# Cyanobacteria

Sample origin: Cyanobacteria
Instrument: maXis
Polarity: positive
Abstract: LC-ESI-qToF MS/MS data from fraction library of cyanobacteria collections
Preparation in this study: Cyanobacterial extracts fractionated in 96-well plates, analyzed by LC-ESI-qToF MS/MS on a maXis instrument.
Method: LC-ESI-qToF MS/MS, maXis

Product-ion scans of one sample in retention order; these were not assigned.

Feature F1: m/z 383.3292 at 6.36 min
  127.1529;0.520
  145.0411;0.640
  145.1010;0.640
  159.1053;0.707
  160.0806;0.547
  208.2060;0.760
  263.1560;1.000
  302.1437;0.814
  304.0569;0.560
  309.1998;0.667
  313.0994;0.654
  323.1217;0.827
  327.1402;0.640
  364.1301;0.640
  367.1039;0.547
  380.7089;0.587
  381.1245;0.613
  381.2498;0.640

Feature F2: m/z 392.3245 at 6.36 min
  137.0518;0.803
  149.0232;0.639
  159.0024;0.590
  161.0994;0.721
  174.1351;0.721
  177.0805;0.623
  187.0679;0.607
  198.0090;0.623
  223.1128;0.656
  235.0595;0.738
  267.1391;1.000
  287.1308;0.672
  301.1354;0.705
  313.1628;0.656
  338.2095;0.803
  351.1985;0.689
  389.6833;0.787
  390.2562;0.689

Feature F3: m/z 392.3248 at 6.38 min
  123.0268;0.457
  139.0437;0.457
  143.0921;0.448
  148.1198;0.431
  204.8059;0.457
  216.0567;0.422
  218.0531;0.526
  222.2693;0.491
  230.9588;0.431
  232.1457;0.431
  235.1295;0.578
  249.0794;0.422
  254.1263;0.431
  263.1697;0.500
  296.1080;0.569
  333.0291;0.448
  340.3094;0.422
  390.2566;1.000

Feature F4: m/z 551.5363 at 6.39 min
  151.0768;0.500
  155.0650;0.856
  159.9647;0.592
  161.0588;0.553
  177.1281;0.566
  191.0321;0.579
  233.1139;0.592
  257.0881;0.487
  273.1387;0.553
  284.1609;0.592
  389.0627;0.592
  392.1921;0.487
  413.8993;0.553
  425.1931;0.619
  454.8372;0.513
  465.2369;1.000
  549.2728;0.579
  549.3055;0.500

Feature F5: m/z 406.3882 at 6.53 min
  105.0716;0.859
  121.0619;0.625
  134.0197;1.000
  139.0769;0.719
  182.1101;0.828
  204.1037;0.625
  222.1423;0.625
  250.2568;0.672
  261.1406;0.672
  279.1890;0.719
  287.1245;0.938
  289.1343;0.765
  291.2495;0.735
  292.2896;0.844
  293.2054;0.688
  349.1958;0.672
  362.1687;0.797
  375.2433;0.562

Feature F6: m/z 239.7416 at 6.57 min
  145.0942;0.199
  145.1805;0.267
  150.0616;0.229
  151.0856;0.381
  170.0151;0.216
  178.0860;0.212
  189.0960;0.212
  195.1110;0.246
  196.1045;0.208
  198.0247;0.242
  204.1155;0.466
  207.1341;0.225
  218.1309;0.580
  219.1336;0.229
  224.1340;0.225
  225.1444;1.000
  238.1147;0.220
  238.1454;0.309

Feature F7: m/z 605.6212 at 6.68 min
  157.0140;0.621
  177.1601;0.747
  217.1230;0.589
  226.9468;1.000
  243.0955;0.589
  291.2016;0.737
  309.0916;0.547
  309.1948;0.842
  319.2204;0.684
  321.1505;0.547
  335.1194;0.779
  341.2466;0.558
  392.1702;0.568
  472.8912;0.611
  490.8402;0.642
  540.7864;0.589
  552.7349;0.611
  584.0040;0.579

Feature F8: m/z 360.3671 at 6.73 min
  57.0163;0.548
  137.1290;0.658
  152.1136;0.575
  169.1071;0.671
  201.1240;0.671
  207.0967;0.521
  237.0287;0.589
  237.1758;0.685
  249.0172;0.548
  265.1400;0.795
  287.0133;0.575
  294.0203;0.575
  299.2502;0.562
  300.9220;0.795
  301.2155;0.726
  319.1534;0.548
  327.3460;0.562
  358.3807;1.000

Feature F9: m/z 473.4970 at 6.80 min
  106.9647;0.852
  157.0989;0.741
  185.0948;0.685
  203.1013;0.797
  219.0479;0.685
  225.9098;0.778
  243.0899;0.759
  255.1271;0.704
  261.1084;1.000
  281.1574;0.797
  289.0598;0.852
  352.8530;0.778
  359.1756;0.834
  389.2088;0.815
  403.2817;0.741
  411.9957;0.926
  438.0007;0.704
  471.4186;0.722

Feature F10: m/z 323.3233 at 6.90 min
  69.9758;0.096
  110.0322;0.103
  135.0778;0.169
  165.0854;0.122
  193.1237;0.169
  194.1265;0.139
  209.1115;0.088
  209.1492;0.094
  221.1469;0.142
  222.1556;0.119
  223.1267;0.148
  237.1390;0.090
  248.1418;0.088
  249.1439;0.270
  263.1607;1.000
  264.1634;0.324
  305.2024;0.213
  321.2408;0.168

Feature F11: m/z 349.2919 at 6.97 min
  177.1575;0.688
  185.1732;0.610
  191.1040;0.610
  192.1093;0.610
  214.9150;0.663
  220.1093;0.558
  253.0462;0.649
  253.1064;0.663
  263.1121;0.636
  270.3130;1.000
  271.3121;0.558
  277.1047;0.584
  304.9114;0.584
  331.8724;0.740
  339.0411;0.663
  347.1052;0.883
  347.1752;0.857
  347.2498;0.610

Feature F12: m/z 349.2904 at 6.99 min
  137.1312;0.375
  163.0781;0.384
  197.0444;0.339
  207.0393;0.384
  215.1922;0.670
  238.0468;0.375
  247.1303;0.366
  254.0919;0.429
  261.1083;0.420
  270.3109;1.000
  277.1809;0.366
  279.0326;0.339
  292.8986;0.357
  297.0921;0.402
  347.0496;0.366
  347.1782;0.420
  347.2103;0.348
  347.2445;0.366
